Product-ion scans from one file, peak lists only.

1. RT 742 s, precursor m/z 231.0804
mz[202.0777]=2
mz[203.0856]=2
mz[231.0805]=100
